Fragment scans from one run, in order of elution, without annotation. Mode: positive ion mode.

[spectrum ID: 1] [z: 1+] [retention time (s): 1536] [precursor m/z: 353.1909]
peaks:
(83.0350,47)
(158.9666,23)
(185.1363,5)
(211.1176,11)
(215.0329,18)
(245.1827,6)
(263.2090,33)
(281.2042,100)
(297.1035,23)
(299.2155,9)
(317.3354,6)
(334.3521,5)
(335.2940,66)
(336.2770,30)
END

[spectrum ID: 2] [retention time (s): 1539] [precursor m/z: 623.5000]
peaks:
(272.2253,8)
(280.2388,7)
(292.2096,12)
(335.1692,8)
(336.1982,9)
(337.1998,7)
(417.1785,40)
(434.2040,8)
(435.2199,8)
(510.2193,16)
(511.2252,33)
(566.3466,24)
(567.3162,100)
(605.4777,7)
END

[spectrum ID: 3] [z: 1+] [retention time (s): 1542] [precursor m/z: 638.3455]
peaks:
(337.0260,3)
(338.0301,2)
(393.0897,9)
(394.0928,8)
(469.1195,1)
(470.1256,2)
(525.1846,8)
(526.1876,28)
(581.2467,13)
(582.2507,100)
END

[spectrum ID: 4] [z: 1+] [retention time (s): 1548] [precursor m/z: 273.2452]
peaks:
(121.1637,8)
(147.1772,8)
(161.1825,10)
(189.1924,7)
(191.1958,7)
(201.1915,14)
(203.2295,9)
(214.9874,8)
(217.2103,44)
(231.1668,12)
(241.0087,12)
(245.2060,19)
(255.2252,100)
(256.0675,9)
END

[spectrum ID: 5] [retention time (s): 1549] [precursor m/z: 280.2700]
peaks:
(149.1467,2)
(163.1979,2)
(165.1365,3)
(170.1784,2)
(178.1422,2)
(179.1353,3)
(184.1666,3)
(198.2359,2)
(210.1216,2)
(224.2125,2)
(244.2384,4)
(245.1888,38)
(262.2354,17)
(263.2229,100)
END

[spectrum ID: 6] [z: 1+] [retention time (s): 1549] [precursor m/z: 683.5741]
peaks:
(114.9105,18)
(283.1682,18)
(296.2386,25)
(331.8010,18)
(382.1141,16)
(461.7703,20)
(526.1894,27)
(582.2517,100)
(654.9672,20)
(657.0939,17)
(667.2091,98)
(668.2220,23)
END

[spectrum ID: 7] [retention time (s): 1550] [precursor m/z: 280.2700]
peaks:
(128.0960,2)
(142.1204,2)
(151.1063,2)
(156.1711,2)
(165.1694,4)
(170.1534,3)
(179.1289,3)
(184.1640,3)
(198.1967,2)
(244.2404,4)
(245.2346,40)
(262.2512,15)
(263.2222,100)
(263.9957,2)
END

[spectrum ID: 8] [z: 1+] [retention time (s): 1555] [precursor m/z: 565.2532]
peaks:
(215.1874,3)
(241.1699,5)
(271.2078,11)
(279.0476,6)
(281.3422,2)
(299.3750,1)
(309.3105,5)
(335.1882,18)
(377.1520,1)
(453.2065,6)
(509.1987,100)
(510.3158,2)
(547.4802,7)
(548.4697,2)
END

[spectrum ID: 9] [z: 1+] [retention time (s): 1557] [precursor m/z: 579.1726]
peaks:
(117.0109,100)
(147.0216,5)
(147.1179,16)
(163.0170,6)
(223.0538,4)
(279.0202,6)
(279.1164,9)
(297.0311,4)
(309.0310,5)
(327.0419,7)
(391.0139,23)
(433.1580,4)
(523.1085,4)
(579.1712,12)
END

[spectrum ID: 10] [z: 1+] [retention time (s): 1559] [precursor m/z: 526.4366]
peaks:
(133.0654,2)
(177.0788,1)
(327.1661,100)
(339.2787,16)
(340.2681,9)
(454.4043,2)
(468.9178,1)
(470.1772,7)
(471.1633,2)
(481.3474,1)
(507.4934,7)
(508.6017,16)
(509.4090,63)
(510.2838,1)
END

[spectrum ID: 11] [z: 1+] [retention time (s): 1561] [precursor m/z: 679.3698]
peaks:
(194.1045,100)
(206.1526,27)
(220.2543,70)
(291.3398,29)
(318.3743,26)
(382.3235,73)
(384.2523,28)
(616.4412,26)
(619.2564,23)
(620.9222,23)
(621.5848,79)
(623.3414,39)
(661.5203,28)
(662.4973,42)
END

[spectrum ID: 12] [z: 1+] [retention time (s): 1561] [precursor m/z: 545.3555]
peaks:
(141.0058,9)
(154.0307,8)
(254.2500,22)
(259.7503,8)
(266.2508,43)
(277.2289,9)
(283.2751,20)
(355.2427,8)
(431.1942,9)
(489.2213,100)
(528.4813,26)
END

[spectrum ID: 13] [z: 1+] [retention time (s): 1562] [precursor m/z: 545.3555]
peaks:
(248.2748,4)
(266.1534,14)
(370.9706,5)
(473.4724,9)
(482.5672,5)
(486.4397,4)
(487.5577,6)
(489.2195,100)
(490.2549,4)
(500.1685,7)
(510.5067,10)
(513.3429,4)
(527.3482,29)
(528.5411,71)
END

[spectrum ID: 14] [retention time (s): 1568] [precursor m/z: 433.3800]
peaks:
(154.0889,17)
(171.1464,42)
(215.1194,3)
(244.9966,4)
(279.0763,9)
(290.3051,3)
(321.0282,10)
(377.0491,28)
(381.3328,5)
(398.3759,34)
(399.3378,7)
(415.4576,6)
(416.3797,100)
(417.1086,5)
END

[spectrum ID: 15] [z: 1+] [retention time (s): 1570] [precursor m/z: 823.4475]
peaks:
(203.1117,3)
(219.1219,23)
(544.2493,3)
(551.5616,3)
(552.5232,2)
(582.1850,12)
(637.6010,6)
(638.2271,46)
(692.7147,5)
(693.6406,13)
(694.2825,100)
(695.1398,2)
(750.3839,2)
(805.4617,2)
END

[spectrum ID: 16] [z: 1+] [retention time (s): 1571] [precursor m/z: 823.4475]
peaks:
(219.1912,20)
(283.2501,2)
(544.2601,2)
(551.5680,2)
(552.5997,2)
(582.1481,12)
(638.1864,51)
(692.6331,2)
(694.1832,100)
(694.9174,3)
(749.6187,2)
(750.4331,4)
(805.7976,3)
(814.2323,2)
END

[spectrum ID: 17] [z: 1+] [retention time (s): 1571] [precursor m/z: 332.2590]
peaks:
(91.0549,5)
(119.0865,5)
(212.2389,1)
(240.2704,7)
(302.2479,100)
(332.2595,13)
END

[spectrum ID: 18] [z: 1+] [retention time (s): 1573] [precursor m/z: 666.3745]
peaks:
(213.1651,1)
(215.1445,3)
(223.0539,3)
(243.1765,1)
(271.2079,7)
(279.1168,9)
(335.1797,11)
(433.1587,4)
(453.1266,6)
(509.1895,39)
(565.2530,15)
(621.3156,100)
END

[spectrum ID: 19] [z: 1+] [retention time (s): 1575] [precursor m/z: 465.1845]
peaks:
(195.0156,2)
(212.9971,26)
(233.2047,1)
(258.9903,100)
(393.3795,1)
(409.1236,33)
(437.3925,1)
(447.3510,3)
END

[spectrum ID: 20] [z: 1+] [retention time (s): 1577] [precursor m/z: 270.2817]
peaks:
(157.1418,1)
(158.1312,100)
(158.8681,2)
(213.1932,3)
(214.2062,3)
(220.2724,2)
(224.2690,2)
(225.1826,1)
(228.2343,1)
(234.2593,5)
(238.2523,7)
(251.3176,3)
(252.2908,10)
(253.2758,4)
END

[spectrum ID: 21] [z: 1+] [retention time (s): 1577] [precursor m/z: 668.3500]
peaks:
(165.0924,39)
(166.0959,15)
(179.1079,10)
(223.0525,12)
(279.1141,7)
(280.1193,7)
(377.0945,7)
(434.1620,9)
(435.1607,11)
(455.1309,10)
(510.1936,18)
(511.1944,35)
(622.3216,13)
(623.3215,100)
END

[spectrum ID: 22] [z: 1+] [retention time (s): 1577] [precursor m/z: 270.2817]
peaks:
(158.1053,100)
(172.1470,2)
(199.1743,1)
(214.2393,4)
(222.9448,1)
(224.2072,1)
(238.2702,3)
(251.2637,2)
(252.2521,12)
(253.2004,6)
END

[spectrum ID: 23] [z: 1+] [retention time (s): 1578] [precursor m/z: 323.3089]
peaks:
(151.1347,3)
(177.1694,5)
(261.2599,4)
(263.1837,5)
(265.1658,3)
(267.2393,4)
(269.2726,4)
(278.2214,100)
(282.0503,4)
(287.2891,14)
(291.2219,4)
(305.2731,62)
(306.3003,5)
(323.3050,6)
END

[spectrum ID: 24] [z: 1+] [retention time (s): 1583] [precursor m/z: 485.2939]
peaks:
(123.0910,3)
(133.0466,100)
(147.0136,8)
(169.0504,13)
(187.0255,5)
(243.2511,3)
(279.1740,4)
(303.1487,5)
(333.1505,13)
(335.1361,8)
(351.1856,36)
(429.1948,4)
(467.3912,8)
(468.3753,4)
END

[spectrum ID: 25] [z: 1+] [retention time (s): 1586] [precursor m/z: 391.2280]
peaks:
(83.0859,3)
(95.0754,4)
(97.1157,2)
(109.0887,5)
(111.0974,2)
(123.0992,3)
(149.0064,4)
(166.9673,2)
(180.9873,100)
(193.1776,2)
(211.1633,24)
(279.1083,15)
(331.1698,4)
(373.2769,10)
END

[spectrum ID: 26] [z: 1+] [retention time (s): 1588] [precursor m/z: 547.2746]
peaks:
(283.1965,5)
(333.2525,6)
(396.3035,7)
(473.5075,6)
(475.3875,15)
(487.5906,6)
(491.2604,100)
(502.2874,5)
(511.5242,6)
(512.4192,6)
(519.5150,11)
(529.7077,37)
(530.4932,32)
(543.3279,5)
END

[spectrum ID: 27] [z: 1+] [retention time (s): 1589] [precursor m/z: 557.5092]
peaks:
(261.2893,4)
(278.3080,27)
(280.3021,10)
(283.2819,7)
(316.1874,4)
(414.4747,6)
(497.4171,4)
(501.3400,20)
(522.6672,24)
(523.6391,11)
(524.6823,5)
(539.3672,16)
(540.5490,100)
(548.9724,5)
END

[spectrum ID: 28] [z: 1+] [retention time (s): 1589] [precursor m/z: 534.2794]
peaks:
(213.1652,1)
(215.1443,3)
(223.0534,2)
(240.0635,1)
(271.2077,8)
(279.1168,14)
(321.0311,7)
(335.1794,23)
(376.1788,2)
(377.0944,32)
(432.2419,3)
(433.1573,100)
(433.2426,2)
(488.3016,1)
END

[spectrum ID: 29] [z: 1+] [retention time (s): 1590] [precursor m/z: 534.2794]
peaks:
(433.1674,100)
(434.0049,4)
(478.2368,43)
(488.4526,6)
(489.2565,12)
END

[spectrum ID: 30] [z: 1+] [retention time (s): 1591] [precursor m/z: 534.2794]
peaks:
(433.1295,100)
(433.7959,5)
(478.1893,44)
(488.4756,4)
(489.1940,13)
END

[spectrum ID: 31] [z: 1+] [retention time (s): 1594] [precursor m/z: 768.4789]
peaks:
(377.2661,11)
(432.1281,22)
(433.2067,25)
(485.8537,17)
(487.4639,37)
(488.3537,95)
(489.3551,100)
(509.7846,11)
(627.5804,68)
(654.7574,18)
(705.4225,12)
(712.3929,69)
(751.7032,14)
(760.0623,16)
END

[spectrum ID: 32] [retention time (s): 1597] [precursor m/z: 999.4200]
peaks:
(455.1832,100)
(510.6076,6)
(511.2496,69)
(885.8879,1)
(887.2947,21)
(941.6177,2)
(943.3467,100)
END

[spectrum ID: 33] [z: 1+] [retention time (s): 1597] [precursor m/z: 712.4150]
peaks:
(245.2565,6)
(263.2237,14)
(280.2857,43)
(377.1126,2)
(433.1401,100)
(434.2177,2)
(435.2659,2)
(571.7992,2)
(652.6088,2)
(694.7944,7)
(695.4355,61)
(696.5203,2)
(703.3907,6)
(704.0923,3)
END

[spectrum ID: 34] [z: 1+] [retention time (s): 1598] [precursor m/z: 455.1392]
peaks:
(115.0987,8)
(125.1397,9)
(185.1289,28)
(199.1804,33)
(249.0709,12)
(257.2156,12)
(327.3746,9)
(375.2763,100)
(383.4077,9)
(389.2214,9)
(391.2364,19)
(399.1548,40)
(427.4581,12)
(437.4294,70)
END

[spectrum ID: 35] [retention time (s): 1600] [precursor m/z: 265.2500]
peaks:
(110.1505,12)
(123.1490,12)
(124.1185,10)
(137.0781,6)
(150.1661,14)
(151.1755,8)
(162.1646,10)
(163.2051,9)
(164.1718,12)
(165.2110,11)
(222.8678,8)
(245.1718,8)
(246.2549,35)
(247.1946,100)
END

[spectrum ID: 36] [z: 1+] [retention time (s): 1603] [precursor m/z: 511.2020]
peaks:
(455.1392,100)
(511.2028,48)
END

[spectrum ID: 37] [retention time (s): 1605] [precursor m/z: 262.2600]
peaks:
(107.0990,5)
(135.1463,6)
(147.0791,4)
(149.1759,16)
(151.1907,11)
(161.1723,4)
(165.1612,10)
(175.1798,11)
(179.1835,4)
(180.1217,3)
(193.2476,4)
(205.1129,3)
(245.2147,100)
(246.2124,4)
END

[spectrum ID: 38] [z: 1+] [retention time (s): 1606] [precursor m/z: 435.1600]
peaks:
(216.1001,12)
(223.0034,6)
(223.9733,10)
(244.9197,15)
(245.9281,7)
(279.0742,12)
(280.0865,32)
(281.0729,10)
(321.0045,19)
(321.9888,30)
(323.0185,13)
(377.0908,26)
(378.0818,100)
(379.0988,37)
END

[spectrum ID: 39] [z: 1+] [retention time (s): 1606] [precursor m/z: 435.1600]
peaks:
(216.1176,10)
(223.0417,8)
(224.0310,9)
(244.9391,15)
(279.1010,11)
(280.1165,30)
(281.1128,8)
(321.0487,22)
(322.0271,29)
(323.0070,10)
(377.1134,26)
(378.1326,100)
(379.0911,35)
(435.1537,19)
END

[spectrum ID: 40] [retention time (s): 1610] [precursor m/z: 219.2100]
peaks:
(93.0676,28)
(95.1289,13)
(107.0725,63)
(109.1154,17)
(121.0985,93)
(123.0895,33)
(133.1642,2)
(135.0750,100)
(137.1192,23)
(149.0492,84)
(151.1943,2)
(163.1401,71)
(177.1419,32)
(191.2344,11)
END

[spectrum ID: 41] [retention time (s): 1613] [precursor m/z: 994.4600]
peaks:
(455.9186,48)
(635.7190,16)
(638.6097,21)
(701.3761,16)
(715.3455,100)
(750.1110,33)
(854.4843,21)
(881.8516,29)
(891.3704,31)
(893.8792,19)
(922.1328,28)
(976.4808,32)
(977.7892,27)
(984.7878,17)
END

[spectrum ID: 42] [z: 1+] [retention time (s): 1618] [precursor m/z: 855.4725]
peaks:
(614.2211,13)
(670.2137,66)
(670.8970,2)
(726.2183,100)
(726.8867,5)
(782.2601,2)
END

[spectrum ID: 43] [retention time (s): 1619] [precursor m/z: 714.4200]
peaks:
(246.2560,14)
(263.2198,16)
(264.2079,25)
(265.2476,9)
(280.2289,71)
(281.2452,100)
(282.2423,44)
(377.1983,23)
(378.1478,31)
(379.2080,13)
(433.1457,57)
(434.1786,92)
(435.1689,78)
(697.5109,9)
END

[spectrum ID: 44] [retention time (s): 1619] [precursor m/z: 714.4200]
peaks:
(246.2686,10)
(263.2554,22)
(265.3226,12)
(280.2427,77)
(281.2648,88)
(282.3460,39)
(377.1619,12)
(378.1027,36)
(379.1702,17)
(433.1798,52)
(434.2160,100)
(435.1939,80)
(696.4390,14)
(697.4957,11)
END

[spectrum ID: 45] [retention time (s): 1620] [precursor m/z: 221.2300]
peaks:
(81.0801,21)
(95.1077,36)
(97.0791,6)
(109.0975,44)
(121.0827,12)
(123.1034,33)
(125.1356,4)
(135.1445,4)
(137.0719,29)
(147.0969,6)
(151.1011,22)
(165.1168,21)
(179.1452,7)
(203.1588,100)
END

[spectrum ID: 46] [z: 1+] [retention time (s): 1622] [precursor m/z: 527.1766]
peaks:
(283.2203,1)
(327.2760,3)
(387.4306,2)
(398.3027,1)
(454.4012,3)
(469.0786,2)
(470.1792,10)
(471.1413,100)
(472.0950,2)
(491.3605,1)
(508.4306,3)
(509.4099,23)
(510.4490,11)
END

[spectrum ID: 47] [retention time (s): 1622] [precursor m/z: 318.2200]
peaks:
(189.1667,22)
(263.2402,20)
(270.2760,19)
(272.8195,18)
(301.2552,100)
(316.1952,35)
END

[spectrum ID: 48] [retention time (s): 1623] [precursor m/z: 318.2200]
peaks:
(169.2100,5)
(191.2157,6)
(206.1969,6)
(217.2525,8)
(231.1700,7)
(236.2863,5)
(248.2505,7)
(262.3299,9)
(274.1460,6)
(280.3464,7)
(283.2811,16)
(295.2761,5)
(301.2253,100)
(315.2227,5)
END

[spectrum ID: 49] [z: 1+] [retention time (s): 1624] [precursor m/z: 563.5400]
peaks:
(179.9129,3)
(200.9899,7)
(239.0480,13)
(266.1073,3)
(277.0227,20)
(283.9376,6)
(332.0927,4)
(333.0857,100)
(334.0889,9)
(351.0998,4)
(395.1032,6)
(426.9076,3)
(451.0314,6)
(507.0956,12)
END

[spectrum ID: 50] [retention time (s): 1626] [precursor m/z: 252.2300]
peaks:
(107.0775,10)
(112.1006,9)
(125.0241,7)
(137.0308,7)
(149.1755,11)
(181.9470,7)
(192.1789,17)
(194.1035,8)
(206.1417,15)
(217.2219,62)
(226.1485,11)
(234.1239,19)
(235.1873,100)
(243.1365,32)
END

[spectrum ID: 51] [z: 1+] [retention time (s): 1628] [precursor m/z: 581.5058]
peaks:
(147.1182,6)
(189.1643,2)
(239.0488,8)
(295.1120,3)
(310.1625,1)
(317.0731,1)
(337.0262,31)
(393.0895,52)
(409.0148,1)
(455.1400,3)
(469.1215,18)
(505.0847,1)
(525.1843,100)
(559.5336,1)
END

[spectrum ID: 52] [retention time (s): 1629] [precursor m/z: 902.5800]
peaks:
(511.3813,11)
(596.4597,11)
(603.6221,100)
(622.4696,17)
(629.6257,17)
(678.4268,13)
(690.4673,21)
(702.4258,58)
(738.1356,18)
(762.3108,24)
(771.8252,11)
(842.9193,21)
(846.3551,17)
(885.9618,49)
END

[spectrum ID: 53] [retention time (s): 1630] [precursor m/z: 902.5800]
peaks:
(553.4563,10)
(603.6687,100)
(606.1838,9)
(612.4390,17)
(702.4288,27)
(814.3159,12)
(822.2103,11)
(841.6957,13)
(846.4139,9)
(867.8075,13)
(884.6229,30)
(885.7872,45)
(887.5239,14)
(893.3735,11)
END

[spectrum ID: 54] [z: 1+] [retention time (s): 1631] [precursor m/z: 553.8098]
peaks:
(327.3254,13)
(409.4597,14)
(413.3579,15)
(414.3436,15)
(439.0411,18)
(481.5746,25)
(494.4049,16)
(496.5506,16)
(510.2744,15)
(519.4706,18)
(525.4653,16)
(535.4257,56)
(536.4768,100)
(537.4993,49)
END

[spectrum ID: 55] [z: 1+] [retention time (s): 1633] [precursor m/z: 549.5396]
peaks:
(97.1024,90)
(117.0114,100)
(139.9432,58)
(143.9639,54)
(163.9880,59)
(208.7771,56)
(228.8661,54)
(392.3263,73)
END

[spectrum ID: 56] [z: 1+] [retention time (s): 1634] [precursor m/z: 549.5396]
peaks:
(270.1538,20)
(293.1581,17)
(313.3880,14)
(321.3062,12)
(410.1172,16)
(419.2460,13)
(461.4027,13)
(477.4729,37)
(491.5456,12)
(493.1916,17)
(495.6984,16)
(504.3334,17)
(531.4466,100)
(532.3939,35)
END

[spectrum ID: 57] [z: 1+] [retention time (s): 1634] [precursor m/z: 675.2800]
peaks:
(200.9906,6)
(332.0919,2)
(333.0857,14)
(351.0968,2)
(387.1526,1)
(388.1559,2)
(389.1493,19)
(506.1020,2)
(507.0960,18)
(562.1646,8)
(563.1595,100)
(618.2280,5)
(619.2233,83)
(675.2859,24)
END

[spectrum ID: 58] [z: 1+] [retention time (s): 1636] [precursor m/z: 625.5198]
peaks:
(292.1722,10)
(293.1511,11)
(294.2549,22)
(296.2957,7)
(346.1285,16)
(467.4048,50)
(468.3857,7)
(485.5292,15)
(569.3277,11)
(589.5381,11)
(593.2625,7)
(607.5282,100)
(608.5644,12)
(616.8019,9)
END

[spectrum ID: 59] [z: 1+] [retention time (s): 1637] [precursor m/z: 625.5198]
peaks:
(255.2680,9)
(277.1596,9)
(292.2458,7)
(293.1596,7)
(294.2180,34)
(339.3705,7)
(346.1615,16)
(467.4975,33)
(485.5571,11)
(569.3085,9)
(589.5573,17)
(593.3977,8)
(607.4764,100)
(608.5366,12)
END

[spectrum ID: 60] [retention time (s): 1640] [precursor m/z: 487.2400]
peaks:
(151.0297,1)
(217.0571,5)
(235.0968,55)
(281.0848,100)
(375.1620,1)
(431.2279,17)
END

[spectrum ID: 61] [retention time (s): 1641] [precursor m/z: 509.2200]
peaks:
(223.0260,13)
(279.2162,10)
(282.1871,1)
(297.1942,2)
(303.1190,2)
(377.3135,3)
(397.1875,6)
(439.2408,2)
(449.4340,2)
(453.1544,100)
(454.2223,3)
(490.5576,2)
(491.4487,8)
(492.3708,1)
END

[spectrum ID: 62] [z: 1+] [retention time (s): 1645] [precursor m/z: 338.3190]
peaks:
(170.1812,11)
(212.1314,16)
(226.0574,17)
(240.1214,32)
(249.0365,11)
(254.2070,16)
(266.0961,13)
(282.1000,26)
(302.2904,10)
(303.2856,19)
(306.2302,11)
(310.3046,17)
(320.2836,100)
(321.2642,93)
END

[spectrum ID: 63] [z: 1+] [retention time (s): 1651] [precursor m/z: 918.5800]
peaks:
(502.3747,4)
(582.4459,4)
(583.4088,9)
(637.4193,26)
(638.3544,95)
(639.3273,100)
(718.2839,3)
(728.6519,4)
(823.7025,4)
(862.8016,3)
(875.0916,5)
(882.3982,4)
(900.4467,9)
(901.6630,19)
END

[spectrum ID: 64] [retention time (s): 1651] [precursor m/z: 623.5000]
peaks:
(117.0109,26)
(244.9994,15)
(271.2084,15)
(272.2110,28)
(273.2150,16)
(280.1206,17)
(283.2650,40)
(336.1829,18)
(378.0972,15)
(433.1568,27)
(434.1604,100)
(435.1633,94)
(510.1924,16)
(511.1953,26)
END

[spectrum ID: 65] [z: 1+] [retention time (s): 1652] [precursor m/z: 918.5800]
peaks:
(273.2381,4)
(419.4968,4)
(502.4845,5)
(582.2937,9)
(637.3829,34)
(638.3036,72)
(639.3115,100)
(640.5769,5)
(718.3647,6)
(813.6490,4)
(844.6725,4)
(860.6930,5)
(900.7960,5)
(901.6335,19)
END

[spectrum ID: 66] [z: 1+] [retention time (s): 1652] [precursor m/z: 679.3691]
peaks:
(147.8389,11)
(157.9614,11)
(170.9967,10)
(194.1164,100)
(206.1168,26)
(220.1323,49)
(249.9622,11)
(275.1992,10)
(361.9439,12)
(440.9198,10)
(558.3669,12)
(588.0513,11)
(632.5096,19)
(647.8774,11)
END

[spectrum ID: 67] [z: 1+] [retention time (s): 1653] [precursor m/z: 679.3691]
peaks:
(194.1275,63)
(220.1270,100)
(282.2012,26)
(318.3436,66)
(378.3132,33)
(382.2577,67)
(399.3391,27)
(400.4110,49)
(492.4689,31)
(632.5975,58)
(661.5535,66)
(662.4719,79)
(670.6649,29)
(672.7640,29)
END

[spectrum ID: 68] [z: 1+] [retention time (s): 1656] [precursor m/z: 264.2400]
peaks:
(81.0884,5)
(95.0845,9)
(109.0790,8)
(123.0706,8)
(135.1607,5)
(149.1284,8)
(150.1736,8)
(151.1642,5)
(163.1613,6)
(164.1275,6)
(165.1913,6)
(166.1385,5)
(245.2250,22)
(246.2212,100)
END

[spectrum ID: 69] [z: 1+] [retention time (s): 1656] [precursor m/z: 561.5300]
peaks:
(245.2026,7)
(263.2833,8)
(264.3114,15)
(280.2256,44)
(281.3076,100)
(282.2280,51)
(331.1907,16)
(333.2227,14)
(451.1447,9)
(473.1774,17)
(505.1735,62)
(506.1595,19)
(543.5008,20)
(544.5632,44)
END

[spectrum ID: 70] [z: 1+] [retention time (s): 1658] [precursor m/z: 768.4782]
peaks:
(376.3042,5)
(377.2769,6)
(431.2802,24)
(432.2921,32)
(433.3634,14)
(487.4464,27)
(488.3768,88)
(489.3073,68)
(523.6987,6)
(627.6659,100)
(709.5006,8)
(712.4011,9)
(733.4677,11)
(751.4467,13)
END

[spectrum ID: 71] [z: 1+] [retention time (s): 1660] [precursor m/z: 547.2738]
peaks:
(275.2160,13)
(292.3402,27)
(311.3423,9)
(330.2822,10)
(353.2024,9)
(355.2549,7)
(413.4337,9)
(459.4537,18)
(475.4458,8)
(491.2898,30)
(505.3170,11)
(511.4644,15)
(529.4515,100)
(530.5226,92)
END

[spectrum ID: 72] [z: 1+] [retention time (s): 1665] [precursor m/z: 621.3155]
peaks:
(215.0969,4)
(241.1384,7)
(243.1350,2)
(271.1966,14)
(279.0481,6)
(335.1579,16)
(351.2321,2)
(377.0499,3)
(433.1653,22)
(453.1179,6)
(509.1769,40)
(565.2294,100)
(565.9540,3)
(621.3207,51)
END

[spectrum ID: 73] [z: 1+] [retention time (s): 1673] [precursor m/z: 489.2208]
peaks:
(283.0443,10)
(377.0644,57)
(433.0976,100)
(433.7844,4)
(471.3802,4)
(472.3014,3)
END

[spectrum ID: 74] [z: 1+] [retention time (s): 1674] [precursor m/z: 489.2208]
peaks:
(283.0905,8)
(377.1354,54)
(433.1536,100)
(433.9653,2)
(454.5233,1)
(471.4236,5)
(472.5035,4)
END

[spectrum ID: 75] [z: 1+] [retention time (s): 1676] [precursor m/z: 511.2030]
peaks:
(223.0534,2)
(224.0567,2)
(454.1283,2)
(455.1392,100)
(511.2016,72)
END

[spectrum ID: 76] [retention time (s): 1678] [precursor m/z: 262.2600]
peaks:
(97.1360,5)
(109.1142,19)
(111.0945,2)
(123.1500,13)
(141.1674,4)
(147.1937,3)
(163.1434,17)
(175.1777,8)
(179.2054,5)
(189.1892,9)
(207.2647,4)
(219.1489,3)
(245.2334,100)
(246.0196,2)
END

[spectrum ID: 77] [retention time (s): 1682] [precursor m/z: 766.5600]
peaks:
(168.9016,3)
(184.0754,10)
(204.9740,3)
(280.2661,3)
(294.1485,3)
(312.1255,3)
(375.1747,100)
(431.2377,94)
(487.3011,27)
(489.4322,3)
(528.1061,3)
(604.0141,2)
(625.5239,12)
(663.6699,3)
END

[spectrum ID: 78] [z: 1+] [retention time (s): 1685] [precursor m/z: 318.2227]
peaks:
(180.1653,5)
(191.1931,9)
(203.2567,10)
(208.1740,5)
(222.0764,7)
(230.2259,5)
(231.2623,5)
(259.1961,7)
(262.2458,10)
(283.3550,9)
(290.2493,8)
(295.7015,6)
(300.3060,16)
(301.2549,100)
END

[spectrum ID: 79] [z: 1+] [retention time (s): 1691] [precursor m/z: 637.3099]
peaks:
(147.1180,1)
(239.0488,1)
(295.1117,1)
(337.0260,5)
(393.0890,14)
(469.1211,3)
(525.1842,31)
(581.2476,100)
(637.3107,18)
END

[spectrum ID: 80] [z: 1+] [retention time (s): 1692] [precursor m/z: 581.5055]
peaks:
(147.1180,6)
(189.1650,3)
(239.0487,6)
(295.1119,3)
(337.0261,31)
(393.0895,52)
(469.1214,19)
(525.1842,100)
END

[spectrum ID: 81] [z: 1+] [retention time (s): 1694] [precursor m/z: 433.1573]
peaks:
(159.1224,2)
(215.0947,4)
(223.0305,5)
(244.9612,8)
(271.2428,3)
(279.0984,16)
(321.0533,17)
(335.1348,14)
(377.0671,100)
(378.0572,2)
(398.3858,1)
(415.3173,6)
(416.3553,7)
END

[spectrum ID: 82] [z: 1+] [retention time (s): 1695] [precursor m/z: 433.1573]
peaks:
(187.1084,1)
(215.1422,5)
(223.0670,5)
(244.9840,8)
(271.1900,3)
(279.1163,16)
(321.0355,22)
(322.9753,1)
(335.2067,12)
(377.1042,100)
(377.9803,3)
(398.4207,2)
(415.3703,6)
(416.3905,8)
END

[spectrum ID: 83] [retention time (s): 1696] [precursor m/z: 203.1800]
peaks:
(91.0306,2)
(93.0025,1)
(105.1011,10)
(119.0532,63)
(121.0686,29)
(123.1497,3)
(131.1100,3)
(133.0412,88)
(133.8225,2)
(135.0876,6)
(147.0728,100)
(161.0700,49)
(175.1124,28)
END

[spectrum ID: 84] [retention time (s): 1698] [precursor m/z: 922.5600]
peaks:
(203.1290,10)
(286.3116,44)
(302.2197,10)
(427.1381,21)
(596.3611,12)
(636.3426,10)
(639.2890,23)
(643.3184,100)
(646.3821,10)
(668.9648,11)
(694.2789,9)
(715.2074,13)
(734.3453,10)
(904.8831,43)
END

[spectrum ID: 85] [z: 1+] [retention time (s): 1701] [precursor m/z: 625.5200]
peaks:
(277.2656,8)
(292.3211,12)
(294.1808,29)
(296.2766,8)
(311.2813,7)
(339.0862,8)
(346.2309,25)
(369.3464,8)
(418.2452,9)
(467.4059,49)
(485.4829,23)
(569.3282,14)
(607.5765,100)
(608.4942,19)
END

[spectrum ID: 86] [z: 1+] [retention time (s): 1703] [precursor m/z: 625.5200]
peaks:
(280.2936,11)
(282.3115,9)
(292.2828,20)
(294.2915,32)
(311.3053,13)
(345.2359,16)
(346.1763,27)
(417.4209,9)
(467.4613,45)
(569.3422,15)
(589.5580,24)
(607.5925,100)
(608.5264,19)
(616.3935,25)
END

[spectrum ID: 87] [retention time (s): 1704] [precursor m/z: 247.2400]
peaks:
(134.1059,43)
(135.0547,58)
(148.1552,68)
(149.0730,67)
(150.1898,42)
(162.0653,75)
(163.1819,92)
(164.0845,45)
(165.1640,53)
(176.1577,100)
(177.1399,69)
(190.1172,66)
(191.1269,70)
(205.1768,41)
END

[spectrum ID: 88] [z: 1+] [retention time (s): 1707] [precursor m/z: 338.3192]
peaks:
(200.0648,11)
(212.0538,14)
(226.0548,25)
(240.0631,16)
(242.0923,18)
(254.0857,10)
(267.2011,51)
(268.1591,12)
(282.1812,13)
(296.1602,16)
(303.3206,28)
(318.3222,14)
(320.2659,100)
(321.2907,81)
END

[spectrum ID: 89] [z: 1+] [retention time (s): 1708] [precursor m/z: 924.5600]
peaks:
(492.1183,58)
(593.7905,81)
(598.3674,45)
(607.4867,47)
(645.2592,100)
(706.6885,75)
(717.2458,89)
(748.9584,48)
(751.4664,61)
(761.2759,50)
(849.5204,60)
(853.0250,69)
(905.4679,73)
(906.4912,47)
END

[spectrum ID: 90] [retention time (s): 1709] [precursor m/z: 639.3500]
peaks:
(331.1330,5)
(337.0253,3)
(338.0297,5)
(339.0305,3)
(393.0890,7)
(394.0923,10)
(395.0941,10)
(433.1585,4)
(470.1235,3)
(471.1251,4)
(526.1870,15)
(527.1899,31)
(582.2501,21)
(583.2529,100)
END

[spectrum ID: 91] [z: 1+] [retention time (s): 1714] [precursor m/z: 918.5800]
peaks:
(280.2794,3)
(311.2378,3)
(341.1945,3)
(507.5381,2)
(582.2992,3)
(629.7085,2)
(637.4600,40)
(638.3629,98)
(639.3513,100)
(887.5378,2)
(893.6500,3)
(896.2991,3)
(900.9019,3)
(901.7681,8)
END

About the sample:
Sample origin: Mus musculus
MS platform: LTQ Orbitrap Velos
Preparation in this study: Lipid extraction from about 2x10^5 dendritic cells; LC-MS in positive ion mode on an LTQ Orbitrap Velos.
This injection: method: lipidomics, positive mode, LTQ Orbitrap Velos; material: dendritic cells; time: 0 h; treatment: untreated
Project: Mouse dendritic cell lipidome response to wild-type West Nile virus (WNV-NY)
